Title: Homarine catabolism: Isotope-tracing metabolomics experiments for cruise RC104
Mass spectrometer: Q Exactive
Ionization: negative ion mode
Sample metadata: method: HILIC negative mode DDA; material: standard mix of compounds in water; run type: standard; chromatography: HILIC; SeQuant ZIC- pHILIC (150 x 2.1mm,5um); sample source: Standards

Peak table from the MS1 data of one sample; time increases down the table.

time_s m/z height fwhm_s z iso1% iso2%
76 108.038 3.6e4 9 - - -
76 90.008 3.5e4 8 - - -
76 198.078 3.3e4 25 - - -
76 119.060 3.0e4 5 - - -
76 104.024 3.0e4 6 - - -
76 165.077 2.9e4 17 - - -
76 173.046 2.9e4 13 - - -
76 160.062 2.7e4 20 - - -
76 161.082 2.7e4 18 - - -
76 67.029 2.5e4 6 - - -
76 84.019 2.5e4 15 - - -
76 98.035 2.3e4 13 - - -
76 191.093 2.3e4 13 - - -
76 184.062 2.0e4 8 - - -
76 120.019 2.0e4 16 - - -
76 125.071 1.9e4 16 - - -
76 164.082 1.9e4 26 - - -
76 123.066 1.8e4 8 - - -
76 95.060 1.8e4 10 - - -
76 265.157 1.7e4 25 - - -
76 151.062 1.7e4 10 - - -
76 137.046 1.7e4 13 - - -
76 158.071 1.7e4 46 - - -
76 165.040 1.7e4 22 - - -
76 183.067 1.6e4 18 - - -
76 97.003 1.5e4 7 - - -
76 337.330 1.4e4 51 - - -
76 191.057 1.3e4 9 - - -
76 129.055 1.3e4 61 - - -
76 106.048 1.3e4 14 - - -
76 147.030 1.2e4 9 - - -
76 155.035 1.1e4 11 - - -
78 325.184 6.9e4 33 1 20 -
78 211.911 3.1e4 45 - - -
78 160.051 2.4e4 29 - - -
78 95.984 1.1e4 54 - - -
79 248.973 1.2e4 18 - - -
80 297.153 2.9e4 32 - - -
80 107.922 2.0e4 27 - - -
80 134.894 1.8e4 34 - - -
80 212.025 1.7e4 43 - - -
80 110.024 1.5e4 79 - - -
82 100.925 1.6e4 43 - - -
82 61.004 1.6e4 9 - - -
82 115.919 1.4e4 16 - - -
83 118.926 3.9e4 37 - - -
83 244.874 2.3e4 33 - - -
84 138.909 4.5e4 30 - - -
84 171.019 1.2e4 55 - - -
85 114.933 6.2e4 36 - - -
85 156.996 1.7e4 21 - - -
85 148.062 1.6e4 20 - - -
85 121.059 1.2e4 24 - - -
85 235.134 1.1e4 17 - - -
85 135.035 1.1e4 9 - - -
88 178.902 3.6e4 34 - - -
88 115.014 1.6e4 12 - - -
88 312.172 1.3e4 21 - - -
88 116.034 1.2e4 30 - - -
91 195.905 1.9e4 25 - - -
91 246.929 1.8e4 38 - - -
91 96.984 1.2e4 21 - - -
94 174.078 2.1e4 15 - - -
95 90.932 2.6e4 20 - - -
95 88.003 1.3e4 32 - - -
95 98.933 1.2e4 32 - - -
96 121.028 2.2e4 15 - - -
96 211.062 1.5e4 20 - - -
96 305.082 1.4e4 22 - - -
97 147.019 1.6e4 52 - - -
97 222.157 1.2e4 37 - - -
99 61.016 4.8e4 6 - - -
100 133.051 4.1e4 7 - - -
100 294.179 1.9e4 25 - - -
100 216.089 1.6e4 9 - - -
100 211.067 1.4e4 15 - - -
100 165.040 1.2e4 28 - - -
100 134.046 1.1e4 37 - - -
101 153.018 4.2e4 21 - - -
101 312.011 1.5e4 50 - - -
101 139.917 1.1e4 19 - - -
103 211.787 1.1e4 18 - - -
104 61.001 4.1e4 7 - - -
105 147.084 4.8e4 26 - - -
105 61.998 2.8e4 29 - - -
105 61.026 2.0e4 67 - - -
105 474.285 1.2e4 7 - - -
107 122.071 1.5e4 11 - - -
107 198.954 1.5e4 13 - - -
107 166.061 1.2e4 15 - - -
107 203.093 1.1e4 13 - - -
108 107.037 1.9e4 19 - - -
108 225.089 1.6e4 9 - - -
108 212.026 1.6e4 7 - - -
108 188.092 1.3e4 25 - - -
108 212.032 1.2e4 15 - - -
109 95.975 5.8e4 135 - - -
109 149.082 1.2e4 12 - - -
109 339.200 1.1e4 7 - - -
111 131.035 6.5e4 13 - - -
